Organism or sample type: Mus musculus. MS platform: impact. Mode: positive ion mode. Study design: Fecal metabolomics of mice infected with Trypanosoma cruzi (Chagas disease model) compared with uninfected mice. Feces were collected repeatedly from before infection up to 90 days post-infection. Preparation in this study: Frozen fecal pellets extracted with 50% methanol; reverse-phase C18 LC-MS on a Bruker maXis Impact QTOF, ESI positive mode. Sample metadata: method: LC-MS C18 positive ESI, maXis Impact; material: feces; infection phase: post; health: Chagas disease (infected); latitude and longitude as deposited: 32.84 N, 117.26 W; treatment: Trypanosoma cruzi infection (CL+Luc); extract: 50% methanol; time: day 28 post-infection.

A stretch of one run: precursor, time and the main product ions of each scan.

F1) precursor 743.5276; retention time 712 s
117.0949 = 182
175.1363 = 151
186.1273 = 103
233.1777 = 95
351.2293 = 82
380.2472 = 204
389.2524 = 192
409.2690 = 278
438.2908 = 277
438.7902 = 146
447.2942 = 256
467.3103 = 276
467.8130 = 154
496.3311 = 274
496.8349 = 152
505.3353 = 215
525.3528 = 260
525.8545 = 109
554.3732 = 158
554.8734 = 83
563.3777 = 186
583.3951 = 113
612.4145 = 101
621.4194 = 190
679.4598 = 236
725.4968 = 305
725.8336 = 258
726.1683 = 161
737.5009 = 248
738.5056 = 113
740.1732 = 648
740.2448 = 106
740.5063 = 1000
740.8427 = 639
741.1777 = 286
741.5132 = 140

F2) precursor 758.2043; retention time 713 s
117.0948 = 864
157.1252 = 504
175.1357 = 760
233.1779 = 508
373.2393 = 675
380.2473 = 575
389.2529 = 586
402.2592 = 572
409.2692 = 607
431.2826 = 1000
433.2762 = 553
438.2891 = 980
447.2938 = 646
460.3036 = 824
460.8028 = 435
467.3105 = 962
489.3221 = 792
491.3206 = 503
496.3309 = 930
496.8371 = 491
505.3344 = 743
518.3455 = 611
518.8465 = 525
525.3519 = 669
547.3647 = 688
547.8666 = 451
554.3705 = 545
563.3765 = 507
576.3833 = 496
607.3985 = 531
621.4166 = 540
665.4454 = 627
679.4596 = 690
723.4857 = 656
737.4999 = 763
755.1836 = 486

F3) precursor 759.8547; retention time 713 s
99.0840 = 23
117.0944 = 36
157.1255 = 23
175.1351 = 29
373.2414 = 22
380.2481 = 29
389.2537 = 26
402.2603 = 35
409.2687 = 40
431.2811 = 48
431.7823 = 22
433.2766 = 29
438.2883 = 54
447.2946 = 34
460.3020 = 45
460.8054 = 26
467.3088 = 47
489.3226 = 44
489.8257 = 24
491.3187 = 25
496.3297 = 48
496.8329 = 25
505.3351 = 26
518.3427 = 40
518.8461 = 22
525.3505 = 30
547.3638 = 34
549.3615 = 23
554.3717 = 30
563.3774 = 27
621.4182 = 26
665.4435 = 24
679.4579 = 31
723.4860 = 28
737.5002 = 41
759.8552 = 1000

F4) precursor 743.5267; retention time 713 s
117.0945 = 297
175.1353 = 232
186.1275 = 160
233.1776 = 145
351.2263 = 185
371.2451 = 149
380.2474 = 269
389.2525 = 309
409.2680 = 404
409.7714 = 180
438.2886 = 533
438.7922 = 201
447.2939 = 371
467.3087 = 465
467.8118 = 222
496.3293 = 383
496.8325 = 209
505.3336 = 336
525.3524 = 375
525.8539 = 180
554.3730 = 321
563.3762 = 288
583.3939 = 209
612.4147 = 142
621.4175 = 276
679.4576 = 375
725.4954 = 359
725.8312 = 354
726.1647 = 168
737.5023 = 369
738.5027 = 146
740.1718 = 627
740.2458 = 160
740.5046 = 1000
740.8415 = 640
741.1736 = 322

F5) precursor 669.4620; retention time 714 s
87.0480 = 89
158.9642 = 120
175.1355 = 129
226.9527 = 146
389.2536 = 89
403.2476 = 88
410.2633 = 88
417.2640 = 87
431.2803 = 109
438.2930 = 97
461.2942 = 95
467.3118 = 87
475.3041 = 88
482.3141 = 98
496.3399 = 99
497.3206 = 125
504.3264 = 89
511.3361 = 114
525.3510 = 103
540.3594 = 102
583.3961 = 90
665.9546 = 116
666.2065 = 499
666.4552 = 386
666.7052 = 256
666.9485 = 703
667.1982 = 1000
667.4476 = 855
667.7007 = 494
667.7888 = 116
667.9468 = 273

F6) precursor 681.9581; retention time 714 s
115.0801 = 46
117.0947 = 51
157.1264 = 58
175.1344 = 52
371.2427 = 42
381.2434 = 50
388.2443 = 46
409.2707 = 40
438.2906 = 65
446.2861 = 50
460.2993 = 49
467.3105 = 69
475.3147 = 63
489.3237 = 41
490.8115 = 43
496.3328 = 52
504.3309 = 50
505.3379 = 43
511.3334 = 66
518.3470 = 55
519.3313 = 46
525.3470 = 53
533.3461 = 49
554.3654 = 72
554.8693 = 41
569.3748 = 61
584.3850 = 43
599.3911 = 43
670.4561 = 42
678.4467 = 75
678.7070 = 48
679.4604 = 48
681.9583 = 1000

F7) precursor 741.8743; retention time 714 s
117.0951 = 491
157.1259 = 237
175.1363 = 335
186.1278 = 370
233.1770 = 227
351.2264 = 258
371.2425 = 277
380.2473 = 524
380.7502 = 261
389.2512 = 580
409.2691 = 833
409.7711 = 312
438.2882 = 989
438.7905 = 347
447.2930 = 690
467.3095 = 903
467.8116 = 398
496.3307 = 854
496.8320 = 429
505.3353 = 554
525.3511 = 690
525.8535 = 357
554.3713 = 518
554.8749 = 264
563.3766 = 457
583.3917 = 370
583.8951 = 224
612.4141 = 280
621.4167 = 568
679.4579 = 664
680.4615 = 249
737.4999 = 682
738.5031 = 299
739.5049 = 209
740.1732 = 1000
740.2409 = 301

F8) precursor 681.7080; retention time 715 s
99.0841 = 32
117.0942 = 51
175.1355 = 49
389.2437 = 31
402.2578 = 35
417.2665 = 34
424.2675 = 32
431.2799 = 42
438.2863 = 63
446.2870 = 38
447.2924 = 34
460.3000 = 59
467.3126 = 65
467.8094 = 31
475.3053 = 41
489.3189 = 30
496.3296 = 71
505.3276 = 35
511.3285 = 36
519.3361 = 32
525.3527 = 49
533.3477 = 44
540.3560 = 31
547.3688 = 31
554.3746 = 56
563.3649 = 31
569.3787 = 38
583.4001 = 41
605.4075 = 31
650.4255 = 34
678.2031 = 54
678.4537 = 100
678.7067 = 46
678.9570 = 30
679.4573 = 59
681.7067 = 1000

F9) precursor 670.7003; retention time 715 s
117.0939 = 33
133.0891 = 46
410.2615 = 34
417.2642 = 38
424.2746 = 54
438.2873 = 33
446.2849 = 43
447.2940 = 41
453.2940 = 44
461.2913 = 39
475.3069 = 32
482.3164 = 35
489.3170 = 33
490.3170 = 35
497.3219 = 41
504.3285 = 32
505.3295 = 40
511.3310 = 36
540.3594 = 45
548.3479 = 35
554.3695 = 45
577.3715 = 39
591.3844 = 38
598.3978 = 34
613.4055 = 33
613.9069 = 32
656.1849 = 45
656.4317 = 59
667.1954 = 179
667.4451 = 159
667.7033 = 98
667.9515 = 61
670.6996 = 1000

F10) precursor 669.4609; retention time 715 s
99.0826 = 101
117.0946 = 113
158.9669 = 109
175.1337 = 118
226.9563 = 282
402.2578 = 99
431.2745 = 110
438.2912 = 161
439.2885 = 129
460.3059 = 133
475.3090 = 120
482.3132 = 124
490.3090 = 120
496.3332 = 145
504.3237 = 130
511.3362 = 113
526.3376 = 102
555.3597 = 100
569.8795 = 118
584.3840 = 113
591.3925 = 115
613.4134 = 114
637.4122 = 119
665.9587 = 166
666.2043 = 462
666.4575 = 604
666.7055 = 382
666.9482 = 591
667.1980 = 1000
667.4451 = 833
667.6976 = 642
667.7925 = 132
667.9487 = 109

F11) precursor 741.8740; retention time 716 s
117.0948 = 409
157.1076 = 212
157.1229 = 205
175.1361 = 332
186.1276 = 347
233.1769 = 287
313.2007 = 229
351.2269 = 335
380.2485 = 563
380.7487 = 229
389.2510 = 494
409.2678 = 804
409.7701 = 332
438.2888 = 1000
438.7913 = 417
447.2932 = 737
467.3086 = 922
467.8110 = 440
496.3306 = 840
496.8318 = 371
505.3349 = 568
525.3514 = 709
525.8538 = 309
554.3715 = 575
554.8746 = 309
563.3757 = 434
583.3945 = 364
583.8944 = 266
612.4115 = 281
621.4164 = 546
679.4604 = 547
680.4608 = 212
737.5006 = 715
738.5033 = 255
740.1708 = 659
740.2443 = 298

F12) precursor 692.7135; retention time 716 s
99.0852 = 46
117.0941 = 86
175.1372 = 46
233.1772 = 44
409.2653 = 68
431.2752 = 57
438.2877 = 105
447.2895 = 60
460.3006 = 49
467.3081 = 88
468.2960 = 42
475.3028 = 41
496.3316 = 88
497.3217 = 49
505.3265 = 56
518.8462 = 40
525.3535 = 85
526.3484 = 41
549.3547 = 51
554.3676 = 54
555.3687 = 42
576.3823 = 51
583.3923 = 64
613.4099 = 46
621.4106 = 54
679.4559 = 64
681.4473 = 42
689.4521 = 68
690.4661 = 48
692.7122 = 1000

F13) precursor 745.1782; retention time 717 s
117.0946 = 37
157.1073 = 18
175.1363 = 28
186.1273 = 28
233.1776 = 19
313.2013 = 22
351.2263 = 22
371.2420 = 19
380.2473 = 49
389.2517 = 47
409.2686 = 67
409.7693 = 31
438.2882 = 76
438.7906 = 33
447.2927 = 56
467.3090 = 77
467.8107 = 35
496.3306 = 67
496.8325 = 41
505.3336 = 47
525.3514 = 59
525.8530 = 32
554.3717 = 47
554.8762 = 25
563.3745 = 41
583.3924 = 27
583.8953 = 20
612.4131 = 19
621.4172 = 46
679.4589 = 56
680.4592 = 21
725.4955 = 20
725.8323 = 24
737.5012 = 60
738.5039 = 28
745.1784 = 1000

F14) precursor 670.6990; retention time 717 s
99.0849 = 27
133.0900 = 27
157.1246 = 28
175.1374 = 39
374.2288 = 26
417.2624 = 32
431.2815 = 49
438.2857 = 29
447.2862 = 27
453.2930 = 37
467.3057 = 39
475.3077 = 33
482.3129 = 31
496.3315 = 26
497.3238 = 34
504.3319 = 30
511.3377 = 35
511.8407 = 27
519.3334 = 27
554.3732 = 30
555.3672 = 29
569.3807 = 33
576.3948 = 26
591.3834 = 27
620.4156 = 28
667.1948 = 115
667.4385 = 65
667.6965 = 35
670.7006 = 1000

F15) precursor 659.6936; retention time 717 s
117.0940 = 44
366.2350 = 30
380.2440 = 39
388.2420 = 28
409.2633 = 53
417.2682 = 26
419.2618 = 27
439.2724 = 43
446.2811 = 38
447.2920 = 40
453.2941 = 31
467.3126 = 31
475.2993 = 40
497.3190 = 27
504.3306 = 27
511.3375 = 42
525.3528 = 36
533.3532 = 29
554.3767 = 41
555.3580 = 33
569.3793 = 30
599.3943 = 26
609.3868 = 28
612.4122 = 28
644.9331 = 34
645.1817 = 30
651.4409 = 26
655.9388 = 44
656.1869 = 240
656.4400 = 243
656.6901 = 183
656.9385 = 73
659.6914 = 1000

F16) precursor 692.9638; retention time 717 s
99.0839 = 55
117.0949 = 114
157.1240 = 76
175.1359 = 75
186.1267 = 78
233.1780 = 58
351.2249 = 63
380.2474 = 54
389.2516 = 61
409.2684 = 107
431.2775 = 73
438.2892 = 63
447.2898 = 78
460.3005 = 77
467.3137 = 90
489.3240 = 57
496.3299 = 94
496.8313 = 59
518.3395 = 54
525.3478 = 107
525.8552 = 65
554.3685 = 122
554.8695 = 67
563.3666 = 61
583.3921 = 59
583.8935 = 58
612.4102 = 76
612.9156 = 70
665.4279 = 57
679.4547 = 65
681.4441 = 64
690.4543 = 70
692.9625 = 1000

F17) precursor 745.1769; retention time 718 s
99.0844 = 17
117.0948 = 39
157.1066 = 21
175.1356 = 26
186.1268 = 24
233.1762 = 17
313.1994 = 20
351.2263 = 23
371.2394 = 19
380.2466 = 47
380.7492 = 20
389.2515 = 43
409.2676 = 59
409.7695 = 27
438.2870 = 72
438.7900 = 35
447.2927 = 58
467.3075 = 73
467.8094 = 37
496.3300 = 67
496.8312 = 36
505.3321 = 51
525.3500 = 58
525.8523 = 32
554.3694 = 43
554.8709 = 24
563.3743 = 39
583.3895 = 30
583.8946 = 19
612.4150 = 21
621.4164 = 46
679.4575 = 52
680.4588 = 19
737.4980 = 61
738.5026 = 26
745.1776 = 1000

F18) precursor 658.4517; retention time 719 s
133.0899 = 99
157.1068 = 97
352.2150 = 97
389.2514 = 126
395.7537 = 90
402.2573 = 119
410.2622 = 139
417.2668 = 114
419.2689 = 107
446.2857 = 91
453.2934 = 145
454.2857 = 97
467.3111 = 100
468.2971 = 129
475.3074 = 111
489.3220 = 91
496.3338 = 119
496.8298 = 109
504.3254 = 117
511.8316 = 90
518.3450 = 109
525.3480 = 195
526.3466 = 99
533.3466 = 91
554.3707 = 105
570.3724 = 96
613.4116 = 90
655.4277 = 96
655.9376 = 618
656.1889 = 1000
656.4400 = 810
656.6863 = 554
656.9457 = 295

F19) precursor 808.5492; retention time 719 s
99.0824 = 23
117.0938 = 38
157.1257 = 34
175.1372 = 31
313.2003 = 24
389.2503 = 35
409.2644 = 23
417.2634 = 38
438.2883 = 40
446.2855 = 45
446.7882 = 21
447.2937 = 31
453.2947 = 24
467.3075 = 24
475.3060 = 39
489.3236 = 24
496.3294 = 33
496.8349 = 24
504.3279 = 25
505.3352 = 24
525.3503 = 28
533.3465 = 42
554.3708 = 24
562.3658 = 31
563.3713 = 33
591.3855 = 26
621.4185 = 25
679.4610 = 30
737.4956 = 30
745.1761 = 29
753.4893 = 22
759.5167 = 44
759.8509 = 64
760.1923 = 30
795.5401 = 37
808.5521 = 1000

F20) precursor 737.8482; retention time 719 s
87.0479 = 198
99.0847 = 227
115.0782 = 325
117.0943 = 800
157.1253 = 308
175.1357 = 703
186.1272 = 491
215.1481 = 279
233.1761 = 424
313.2021 = 298
351.2292 = 278
380.2464 = 486
389.2504 = 743
409.2653 = 841
409.7687 = 266
438.2891 = 954
438.7889 = 342
447.2911 = 966
448.2965 = 201
467.3085 = 904
467.8117 = 352
496.3303 = 1000
496.8322 = 340
505.3341 = 728
525.3480 = 670
525.8542 = 332
554.3702 = 480
554.8743 = 237
563.3750 = 619
564.3763 = 206
583.3934 = 382
612.4121 = 210
621.4152 = 693
622.4253 = 197
679.4572 = 687
680.4642 = 211

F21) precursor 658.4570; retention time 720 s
117.0956 = 137
175.1366 = 111
186.1280 = 105
395.2589 = 112
419.2658 = 144
424.2696 = 143
438.2926 = 164
446.2898 = 147
447.3046 = 132
453.2982 = 109
467.3106 = 198
468.3082 = 103
482.3174 = 202
497.3296 = 167
518.3501 = 119
525.3489 = 125
533.3495 = 111
547.3591 = 113
554.3748 = 125
555.3709 = 173
569.3779 = 108
570.3676 = 115
583.3889 = 120
584.3929 = 125
598.4038 = 129
655.9443 = 856
656.1928 = 1000
656.4431 = 839
656.6981 = 310
656.9432 = 222

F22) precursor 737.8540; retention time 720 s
87.0490 = 236
99.0847 = 215
115.0802 = 250
117.0953 = 685
157.1084 = 263
157.1260 = 405
175.1371 = 595
186.1287 = 452
215.1504 = 218
233.1793 = 454
313.2022 = 245
351.2296 = 281
371.2438 = 292
380.2512 = 545
389.2554 = 765
409.2707 = 766
409.7719 = 302
429.2874 = 199
438.2931 = 1000
438.7949 = 253
447.2972 = 812
467.3125 = 956
467.8151 = 281
496.3337 = 834
496.8349 = 284
505.3386 = 656
506.3383 = 225
525.3542 = 626
525.8599 = 297
554.3755 = 476
563.3794 = 739
583.3967 = 324
612.4169 = 285
621.4203 = 660
622.4265 = 201
679.4633 = 783

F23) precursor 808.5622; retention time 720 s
87.0493 = 25
99.0858 = 33
117.0954 = 50
157.1271 = 33
175.1373 = 26
233.1768 = 24
380.2512 = 23
388.2489 = 31
405.2482 = 24
409.2697 = 37
417.2681 = 42
438.2953 = 40
446.2905 = 51
447.2943 = 33
467.3140 = 47
475.3081 = 31
496.3332 = 44
504.3306 = 40
505.3343 = 31
511.3438 = 25
525.3533 = 25
533.3550 = 34
554.8763 = 24
562.3675 = 35
563.3770 = 29
591.3923 = 30
620.4193 = 22
621.4217 = 39
737.4977 = 25
744.8577 = 23
745.1872 = 36
753.5070 = 24
759.5286 = 34
759.8577 = 58
795.5479 = 33
808.5579 = 1000

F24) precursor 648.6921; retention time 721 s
117.0942 = 36
373.2432 = 33
402.2648 = 33
409.2690 = 41
424.2771 = 33
431.2961 = 38
447.2925 = 33
453.3005 = 35
461.3002 = 35
467.3128 = 73
482.3165 = 33
496.3347 = 41
525.3542 = 50
525.8616 = 40
526.3441 = 31
540.3626 = 43
547.3679 = 40
548.8628 = 34
554.3710 = 50
554.8743 = 35
562.3735 = 35
569.3862 = 38
583.4117 = 31
644.9290 = 48
645.1879 = 316
645.4384 = 304
645.6899 = 208
645.9398 = 97
646.4321 = 62
646.9293 = 42
648.6899 = 1000

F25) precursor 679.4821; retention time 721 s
117.0958 = 489
175.1382 = 286
380.2522 = 382
389.2540 = 344
409.2714 = 324
417.2629 = 253
431.2752 = 254
438.2908 = 489
438.7936 = 255
447.2947 = 447
453.3005 = 245
460.3055 = 245
467.3140 = 475
467.8135 = 370
489.3268 = 266
496.3382 = 404
525.3542 = 358
525.8577 = 310
554.3762 = 416
554.8828 = 297
563.3742 = 291
577.3895 = 258
583.3998 = 303
621.4114 = 270
625.3775 = 291
643.4232 = 296
659.4445 = 617
659.7003 = 535
659.9451 = 453
660.1988 = 257
670.4594 = 238
677.4138 = 1000

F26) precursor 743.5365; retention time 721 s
117.0959 = 656
157.1084 = 262
157.1272 = 248
175.1379 = 469
186.1292 = 294
233.1806 = 271
313.2037 = 242
351.2320 = 286
371.2466 = 245
380.2522 = 573
389.2569 = 644
409.2732 = 770
409.7749 = 348
438.2931 = 979
438.7951 = 454
447.2983 = 820
467.3157 = 1000
467.8167 = 468
496.3372 = 859
496.8382 = 485
505.3384 = 687
525.3581 = 773
525.8590 = 399
554.3786 = 623
554.8796 = 378
563.3824 = 602
583.3998 = 397
583.9024 = 251
612.4209 = 272
621.4265 = 656
679.4667 = 729
680.4681 = 297
737.5090 = 932
738.5128 = 359
740.2521 = 242
740.5081 = 262

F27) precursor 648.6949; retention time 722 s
99.0861 = 33
117.0981 = 34
366.2346 = 31
395.2590 = 32
402.2634 = 30
405.2516 = 34
409.2734 = 39
431.2849 = 37
438.2955 = 46
438.7919 = 38
467.3103 = 44
475.3116 = 51
496.3428 = 46
518.3506 = 47
525.3524 = 32
533.3517 = 51
540.3593 = 30
547.3690 = 29
554.3810 = 30
612.4172 = 35
621.4236 = 39
634.4326 = 44
645.1931 = 212
645.4378 = 179
645.6923 = 152
645.9448 = 75
646.4374 = 62
646.9451 = 46
648.6944 = 1000

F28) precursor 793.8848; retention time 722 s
99.0861 = 24
117.0966 = 49
157.1270 = 39
175.1391 = 31
380.2508 = 25
389.2551 = 25
395.2545 = 26
409.2722 = 31
424.2782 = 38
438.2927 = 33
447.2973 = 37
453.2999 = 41
467.3181 = 36
482.3202 = 48
482.8230 = 33
496.3362 = 41
505.3380 = 23
511.3424 = 42
525.3593 = 37
540.3617 = 47
540.8668 = 30
554.3760 = 28
569.3853 = 26
598.4092 = 25
651.4335 = 26
679.4693 = 32
709.4796 = 28
737.5067 = 24
744.8517 = 103
745.1849 = 113
745.5237 = 76
745.8541 = 40
767.5224 = 29
774.2100 = 23
774.5382 = 33
793.8873 = 1000

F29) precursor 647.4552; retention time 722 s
89.0638 = 84
117.0959 = 127
381.2430 = 75
389.2576 = 103
402.2670 = 83
409.2723 = 120
424.2744 = 112
431.2880 = 76
438.2923 = 156
446.2939 = 77
447.2988 = 122
460.3054 = 136
482.3287 = 78
490.3195 = 78
496.3366 = 75
496.8376 = 85
504.3325 = 83
554.3874 = 123
577.3796 = 81
583.4025 = 113
605.9155 = 76
612.4253 = 79
621.4268 = 116
644.9402 = 643
645.1895 = 1000
645.4430 = 859
645.6964 = 501
645.9393 = 157

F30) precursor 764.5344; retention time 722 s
117.0961 = 83
175.1377 = 36
186.1297 = 39
233.1803 = 36
380.2533 = 71
389.2546 = 57
409.2743 = 79
438.2942 = 69
438.7942 = 48
447.2988 = 75
467.3141 = 102
467.8177 = 50
496.3371 = 107
496.8418 = 47
505.3398 = 66
525.3568 = 88
525.8603 = 44
554.3788 = 57
563.3865 = 49
583.4002 = 35
583.8997 = 37
621.4248 = 37
679.4722 = 64
737.5097 = 82
744.8535 = 902
745.1884 = 997
745.5236 = 559
745.8582 = 275
746.1894 = 140
760.5264 = 92
760.8682 = 382
761.2003 = 199
761.5363 = 65
762.2652 = 37
762.5142 = 42
764.5374 = 1000

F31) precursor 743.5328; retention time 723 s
99.0848 = 243
117.0954 = 570
157.1080 = 261
157.1266 = 243
175.1371 = 452
186.1289 = 309
233.1789 = 285
313.2026 = 251
351.2292 = 316
380.2498 = 513
389.2553 = 591
409.2714 = 788
409.7743 = 328
438.2922 = 1000
438.7946 = 374
447.2969 = 864
467.3130 = 944
467.8147 = 433
496.3336 = 834
496.8342 = 480
505.3380 = 696
525.3550 = 716
525.8565 = 373
554.3755 = 569
554.8769 = 287
563.3800 = 647
583.3958 = 378
583.9000 = 233
612.4169 = 253
621.4217 = 646
679.4633 = 708
680.4645 = 251
737.5062 = 806
738.5089 = 335
740.2469 = 216
740.5043 = 260

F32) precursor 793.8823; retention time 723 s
99.0852 = 35
117.0954 = 43
157.1264 = 43
175.1367 = 28
186.1296 = 29
233.1799 = 28
380.2498 = 35
389.2532 = 32
395.2548 = 43
409.2712 = 48
419.2644 = 28
424.2743 = 44
438.2922 = 54
447.2971 = 46
453.2991 = 45
453.7999 = 27
467.3154 = 36
467.8167 = 32
482.3149 = 51
482.8189 = 27
496.3380 = 37
511.3386 = 48
525.3557 = 41
540.3585 = 34
554.8793 = 28
569.3821 = 38
598.4041 = 37
621.4212 = 39
679.4623 = 29
709.4716 = 27
737.5068 = 35
744.8497 = 96
745.1855 = 145
745.5193 = 85
745.8522 = 30
793.8826 = 1000

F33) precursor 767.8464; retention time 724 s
99.0837 = 13
115.0801 = 11
117.0948 = 23
175.1358 = 17
226.9563 = 30
233.1799 = 15
424.2804 = 12
433.2836 = 12
438.2938 = 16
467.3134 = 12
563.3798 = 13
728.9932 = 20
729.2401 = 14
744.7131 = 13
744.8494 = 682
744.9473 = 12
745.1835 = 730
745.2916 = 12
745.5189 = 534
745.8536 = 257
746.1895 = 106
746.5175 = 46
746.8558 = 16
754.5094 = 11
763.8602 = 18
764.1971 = 635
764.5314 = 1000
764.7099 = 13
764.8656 = 716
765.0098 = 16
765.1990 = 415
765.5325 = 162
765.7649 = 18
765.8749 = 66
766.0119 = 11
766.2021 = 23

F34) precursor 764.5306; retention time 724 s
117.0951 = 69
157.1065 = 38
157.1261 = 36
175.1373 = 61
186.1274 = 35
380.2502 = 69
389.2541 = 66
409.2694 = 96
409.7728 = 55
438.2915 = 86
447.2965 = 74
467.3123 = 104
467.8185 = 65
496.3325 = 92
496.8357 = 46
505.3412 = 65
525.3558 = 76
525.8540 = 39
554.3800 = 77
563.3789 = 61
583.3941 = 38
621.4208 = 58
679.4634 = 66
737.5065 = 72
744.8492 = 715
745.1851 = 827
745.5187 = 521
745.8534 = 243
746.1838 = 75
746.5250 = 39
760.5294 = 75
760.8627 = 285
761.1967 = 94
761.5296 = 36
762.5112 = 43
764.5313 = 1000

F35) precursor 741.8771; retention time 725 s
99.0849 = 230
117.0947 = 518
157.1253 = 247
175.1369 = 467
186.1281 = 357
313.2020 = 292
351.2273 = 318
371.2443 = 247
380.2493 = 539
380.7492 = 217
389.2530 = 538
409.2697 = 718
409.7721 = 369
438.2902 = 1000
438.7915 = 529
447.2939 = 711
467.3104 = 978
467.8123 = 470
496.3309 = 928
496.8348 = 504
505.3356 = 614
525.3524 = 803
525.8561 = 415
554.3737 = 562
554.8747 = 356
563.3770 = 557
583.3934 = 423
583.8942 = 292
612.4158 = 228
621.4195 = 584
641.4369 = 217
679.4609 = 695
680.4634 = 264
737.5043 = 807
738.5058 = 340
740.2458 = 225

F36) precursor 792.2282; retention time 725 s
99.0844 = 575
117.0946 = 860
157.1258 = 598
175.1366 = 680
233.1774 = 453
380.2491 = 484
389.2534 = 399
409.2718 = 617
419.2648 = 472
424.2762 = 479
431.2785 = 341
438.2902 = 551
447.2938 = 387
453.2953 = 785
453.7962 = 374
467.3105 = 634
477.3044 = 452
482.3166 = 683
489.3214 = 350
496.3310 = 508
511.3379 = 764
525.3537 = 496
540.3613 = 470
554.3764 = 428
569.3806 = 388
569.8800 = 383
593.3898 = 338
679.4574 = 420
709.4689 = 448
737.4996 = 492
744.8467 = 976
745.1827 = 1000
745.5150 = 668
767.5141 = 537
788.8698 = 392
789.2090 = 550

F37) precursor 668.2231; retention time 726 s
99.0837 = 386
117.0943 = 625
133.0896 = 386
175.1365 = 522
226.9554 = 597
233.1769 = 411
313.2022 = 366
380.2481 = 415
389.2511 = 566
409.2717 = 834
438.2923 = 671
447.2890 = 534
453.2954 = 371
467.3116 = 1000
467.8123 = 495
496.3320 = 606
496.8309 = 437
505.3353 = 463
518.3438 = 396
525.3540 = 667
525.8534 = 387
554.3701 = 729
563.3672 = 378
583.3936 = 525
612.4179 = 375
621.4135 = 653
639.3936 = 407
641.4341 = 375
648.4308 = 629
648.6863 = 516
648.9359 = 624
649.1927 = 475
665.9540 = 731
666.2103 = 890
666.4589 = 893
666.7066 = 694

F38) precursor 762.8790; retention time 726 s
117.0954 = 34
157.1247 = 15
175.1363 = 24
186.1280 = 18
313.2037 = 13
380.2447 = 15
389.2526 = 25
409.2696 = 31
438.2904 = 42
438.7934 = 21
447.2942 = 35
467.3123 = 37
467.8139 = 23
496.3321 = 41
496.8372 = 17
505.3389 = 32
525.3547 = 23
525.8536 = 14
554.3768 = 21
563.3763 = 26
583.3935 = 25
621.4200 = 23
679.4646 = 31
737.5056 = 28
738.5098 = 15
744.8459 = 142
745.1823 = 170
745.5144 = 85
745.8520 = 43
746.1811 = 13
759.5233 = 682
759.8570 = 1000
760.1920 = 641
760.5255 = 355
760.8602 = 135
761.1955 = 48

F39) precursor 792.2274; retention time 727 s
99.0848 = 468
117.0946 = 912
157.1268 = 527
175.1355 = 802
233.1781 = 488
380.2506 = 430
389.2560 = 479
395.2535 = 553
409.2668 = 473
409.7719 = 480
424.2749 = 859
438.2896 = 498
447.2951 = 578
453.2976 = 894
467.3119 = 602
477.3033 = 393
482.3164 = 866
482.8163 = 622
496.3321 = 671
505.3370 = 563
511.3384 = 710
511.8405 = 432
540.3572 = 612
563.3832 = 397
569.3775 = 514
593.3877 = 484
598.4046 = 415
621.4163 = 493
679.4626 = 665
709.4730 = 438
737.5054 = 489
744.8516 = 749
745.1823 = 1000
745.5210 = 656
767.5150 = 502
789.2102 = 470

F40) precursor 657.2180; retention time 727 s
117.0953 = 735
157.1257 = 349
175.1372 = 448
305.1625 = 390
402.2624 = 354
403.2509 = 357
409.2694 = 573
424.2757 = 462
425.2653 = 337
438.2874 = 679
439.2857 = 453
447.2942 = 654
467.3114 = 523
467.8154 = 322
468.3037 = 325
483.3111 = 481
489.3249 = 353
496.3304 = 1000
496.8329 = 364
512.3271 = 493
518.3436 = 348
519.3383 = 330
525.3515 = 521
541.3558 = 321
547.3642 = 478
554.3658 = 588
570.3744 = 514
583.3909 = 383
599.8909 = 312
628.4141 = 367
653.4154 = 509
